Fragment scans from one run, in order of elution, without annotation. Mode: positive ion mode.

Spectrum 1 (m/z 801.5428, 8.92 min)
{"peak_list": [[87.0489, 26], [99.0846, 40], [108.0894, 43], [115.0795, 29], [117.0946, 100], [157.1266, 63], [175.1375, 70], [215.1474, 26], [233.1787, 41], [389.2429, 26], [447.2964, 40], [505.3378, 30], [563.3734, 33], [593.3500, 30]]}

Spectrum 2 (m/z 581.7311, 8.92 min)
{"peak_list": [[87.0483, 38], [99.0870, 50], [117.0942, 100], [157.1084, 37], [175.1398, 53], [349.1822, 54], [389.2518, 96], [407.2314, 74], [421.2398, 41], [447.2973, 39], [465.2706, 85], [505.3389, 54], [523.3022, 50], [563.3706, 39]]}

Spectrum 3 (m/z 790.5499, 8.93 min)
{"peak_list": [[115.0797, 28], [117.0947, 62], [157.1254, 28], [175.1370, 43], [419.2266, 30], [535.3094, 27], [593.3540, 30], [651.3937, 32], [709.4327, 39], [767.4821, 33], [787.0090, 29], [787.5292, 100], [788.0262, 82], [788.5325, 51]]}

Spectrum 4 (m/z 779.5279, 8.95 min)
{"peak_list": [[87.0485, 41], [99.0846, 44], [103.0447, 32], [108.0903, 57], [115.0789, 37], [117.0948, 83], [137.1103, 30], [157.1265, 74], [166.1326, 31], [175.1371, 100], [233.1784, 22], [505.3415, 23], [549.3287, 22], [665.4062, 22]]}

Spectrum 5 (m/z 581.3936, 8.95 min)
{"peak_list": [[87.0493, 14], [89.0635, 10], [99.0854, 11], [103.0433, 11], [117.0959, 38], [175.1350, 15], [286.1409, 12], [299.1425, 100], [331.2107, 11], [389.2534, 24], [447.2952, 20], [504.3575, 9], [505.3358, 14], [563.3753, 12]]}

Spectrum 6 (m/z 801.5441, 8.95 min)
{"peak_list": [[87.0506, 34], [99.0850, 49], [103.0429, 30], [117.0954, 100], [157.1076, 31], [157.1253, 67], [175.1364, 70], [215.1467, 39], [233.1790, 39], [313.1996, 41], [389.2519, 42], [744.8427, 41], [752.1566, 31], [767.4872, 31]]}

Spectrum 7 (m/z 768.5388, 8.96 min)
{"peak_list": [[99.0840, 15], [103.0429, 16], [117.0952, 29], [157.1251, 13], [175.1366, 20], [375.2033, 14], [491.2846, 18], [607.3723, 16], [665.4061, 14], [723.4495, 17], [765.5101, 41], [766.0128, 26], [766.5084, 20], [766.8300, 100]]}

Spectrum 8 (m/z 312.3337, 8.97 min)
{"peak_list": [[88.0790, 17], [89.0841, 5], [121.0317, 11], [197.0507, 5], [310.3147, 7], [312.3294, 100]]}

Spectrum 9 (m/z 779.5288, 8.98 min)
{"peak_list": [[99.0860, 31], [108.0899, 46], [115.0797, 81], [117.0957, 100], [157.1272, 59], [175.1378, 79], [186.1273, 32], [233.1801, 46], [389.2527, 41], [447.2959, 38], [505.3346, 32], [722.4791, 31], [722.8132, 45], [723.1411, 34]]}

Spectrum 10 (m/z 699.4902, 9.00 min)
{"peak_list": [[117.0947, 93], [133.0902, 51], [157.1253, 38], [175.1373, 80], [215.1503, 50], [233.1789, 51], [331.2095, 41], [389.2503, 78], [447.2924, 100], [505.3362, 93], [563.3788, 58], [621.4167, 52], [644.7601, 34], [645.0977, 50]]}

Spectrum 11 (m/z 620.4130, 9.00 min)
{"peak_list": [[89.0630, 22], [99.0857, 25], [108.0911, 23], [117.0951, 62], [133.0887, 28], [157.1250, 26], [175.1353, 43], [389.2489, 39], [447.2954, 28], [475.9903, 32], [477.9916, 36], [505.3345, 34], [540.0076, 100], [558.0214, 33]]}

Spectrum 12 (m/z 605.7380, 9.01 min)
{"peak_list": [[87.0505, 41], [89.0638, 38], [115.0804, 30], [117.0966, 100], [133.0898, 49], [175.1400, 42], [177.1199, 38], [389.2555, 49], [403.2321, 26], [405.2575, 29], [447.2943, 48], [448.2940, 28], [505.3412, 30], [603.4094, 47]]}

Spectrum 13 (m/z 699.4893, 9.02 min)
{"peak_list": [[115.0782, 2], [117.0948, 4], [133.0899, 1], [157.1268, 2], [175.1367, 2], [233.1802, 1], [389.2528, 3], [447.2953, 2], [505.3295, 1], [563.3698, 1], [621.4188, 1], [645.0943, 1], [679.4600, 2], [699.4795, 100]]}

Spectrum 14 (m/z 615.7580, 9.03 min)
{"peak_list": [[87.0481, 48], [99.0832, 40], [117.0950, 100], [133.0891, 58], [157.1274, 37], [175.1367, 70], [177.1172, 39], [233.1786, 41], [389.2534, 38], [393.2140, 38], [447.2899, 64], [505.3363, 41], [612.7197, 44], [612.9210, 38]]}

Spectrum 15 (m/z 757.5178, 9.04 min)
{"peak_list": [[87.0496, 37], [108.0904, 36], [115.0789, 42], [117.0947, 100], [157.1230, 45], [175.1370, 82], [186.1283, 44], [233.1781, 35], [389.2546, 47], [447.2554, 45], [447.2968, 36], [505.3356, 38], [621.4155, 34], [728.5013, 48]]}

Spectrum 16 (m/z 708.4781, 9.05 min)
{"peak_list": [[87.0478, 17], [89.0641, 12], [115.0803, 12], [117.0946, 24], [133.0895, 19], [157.1270, 14], [563.3770, 12], [648.7727, 19], [649.1046, 22], [670.4585, 13], [670.9593, 15], [706.4666, 88], [706.7462, 12], [706.9720, 100]]}

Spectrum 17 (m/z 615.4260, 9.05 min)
{"peak_list": [[117.0960, 28], [175.1364, 25], [223.0669, 51], [225.0627, 28], [285.0126, 57], [286.0141, 40], [287.0105, 25], [355.0709, 93], [356.0717, 86], [357.0682, 100], [360.0308, 32], [371.1060, 28], [389.2497, 29], [393.2095, 28]]}

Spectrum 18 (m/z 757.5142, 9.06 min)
{"peak_list": [[99.0849, 46], [117.0948, 100], [157.1070, 37], [157.1256, 67], [175.1382, 75], [233.1785, 50], [389.2529, 54], [447.2984, 55], [477.3080, 56], [505.3341, 54], [563.3752, 44], [651.4335, 35], [709.4691, 39], [728.4986, 35]]}

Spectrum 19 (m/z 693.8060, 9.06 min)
{"peak_list": [[87.0499, 66], [99.0833, 50], [115.0793, 71], [117.0948, 95], [133.0908, 100], [157.1227, 77], [175.1340, 76], [177.1152, 82], [233.1771, 58], [389.2467, 51], [447.2984, 69], [634.0905, 98], [634.4314, 90], [690.7742, 63]]}

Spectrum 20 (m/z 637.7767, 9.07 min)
{"peak_list": [[89.0648, 7], [99.0857, 7], [115.0799, 10], [117.0974, 12], [157.1255, 9], [447.2904, 8], [615.4084, 7], [634.1515, 23], [634.7415, 17], [635.0785, 26], [635.1483, 100], [635.4059, 13], [635.7458, 7], [636.1490, 52]]}

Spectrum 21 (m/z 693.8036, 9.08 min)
{"peak_list": [[89.0640, 45], [115.0792, 51], [117.0961, 93], [133.0912, 100], [157.1246, 53], [175.1367, 56], [177.1154, 37], [634.0916, 45], [634.4268, 41], [634.7628, 49], [635.0944, 36], [638.7634, 37], [690.7749, 39], [691.4588, 51]]}

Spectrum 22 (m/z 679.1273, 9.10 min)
{"peak_list": [[87.0481, 45], [89.0646, 34], [99.0835, 29], [117.0952, 100], [133.0900, 62], [157.1258, 54], [175.1364, 29], [177.1178, 55], [233.1789, 32], [624.4226, 26], [676.0944, 34], [676.4293, 51], [676.7577, 27], [677.4432, 26]]}

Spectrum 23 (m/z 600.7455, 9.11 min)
{"peak_list": [[87.0482, 43], [115.0764, 37], [117.0951, 100], [133.0895, 58], [157.1253, 43], [175.1367, 64], [331.2143, 44], [389.2516, 69], [407.2274, 45], [447.2937, 61], [523.3080, 43], [563.3767, 40], [581.3552, 39], [598.4027, 39]]}

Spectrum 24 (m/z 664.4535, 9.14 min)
{"peak_list": [[87.0486, 53], [89.0651, 40], [99.0861, 50], [115.0779, 54], [117.0948, 100], [133.0893, 77], [175.1352, 50], [177.1154, 52], [505.3340, 38], [609.4078, 38], [609.7491, 69], [661.4167, 85], [662.0897, 45], [662.4158, 38]]}

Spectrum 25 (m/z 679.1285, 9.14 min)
{"peak_list": [[87.0486, 33], [99.0846, 38], [115.0784, 44], [117.0955, 100], [133.0887, 38], [166.0946, 37], [175.1363, 57], [177.1151, 35], [233.1775, 35], [641.3705, 35], [676.4343, 44], [677.0756, 38], [677.4064, 39], [677.4402, 41]]}

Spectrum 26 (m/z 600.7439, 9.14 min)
{"peak_list": [[99.0849, 42], [103.0439, 40], [115.0787, 55], [117.0951, 65], [133.0897, 66], [157.1252, 48], [175.1368, 72], [371.2401, 46], [389.2579, 84], [396.2443, 50], [447.2958, 93], [454.2867, 57], [505.3319, 100], [595.3773, 40]]}

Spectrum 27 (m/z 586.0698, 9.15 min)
{"peak_list": [[87.0493, 69], [99.0856, 43], [115.0801, 48], [117.0952, 78], [133.0909, 57], [157.1103, 43], [175.1369, 45], [299.1444, 44], [301.1599, 55], [305.1605, 55], [389.2529, 76], [447.2950, 100], [563.3771, 51], [584.3766, 73]]}

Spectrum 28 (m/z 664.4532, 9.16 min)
{"peak_list": [[87.0488, 71], [89.0644, 55], [99.0844, 61], [115.0812, 58], [117.0954, 100], [133.0904, 88], [157.1257, 72], [175.1349, 93], [389.2502, 69], [505.3399, 71], [609.4114, 99], [609.7483, 58], [655.3899, 57], [661.4225, 62]]}

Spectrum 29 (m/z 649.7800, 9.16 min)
{"peak_list": [[87.0495, 44], [108.0910, 33], [115.0801, 34], [117.0952, 100], [133.0902, 46], [175.1342, 59], [177.1184, 28], [233.1739, 27], [447.2908, 65], [563.3730, 28], [646.7477, 45], [647.0740, 33], [647.4224, 27], [647.7407, 28]]}

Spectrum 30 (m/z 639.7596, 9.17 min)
{"peak_list": [[87.0487, 47], [89.0636, 35], [99.0872, 31], [108.0916, 33], [115.0786, 43], [117.0952, 100], [133.0899, 46], [233.1766, 37], [377.2132, 30], [389.2519, 31], [419.2637, 33], [447.2927, 40], [449.2773, 34], [637.4247, 31]]}

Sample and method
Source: Mus musculus
MS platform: impact
Study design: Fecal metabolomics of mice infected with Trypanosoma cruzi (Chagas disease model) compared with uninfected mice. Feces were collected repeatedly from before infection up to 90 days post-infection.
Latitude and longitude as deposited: 32.84 N, 117.26 W
Infection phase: post
Extract: 50% methanol
Method: LC-MS C18 positive ESI, maXis Impact
Health: healthy
Material: feces
Time: day 10 post-infection
Treatment: uninfected control
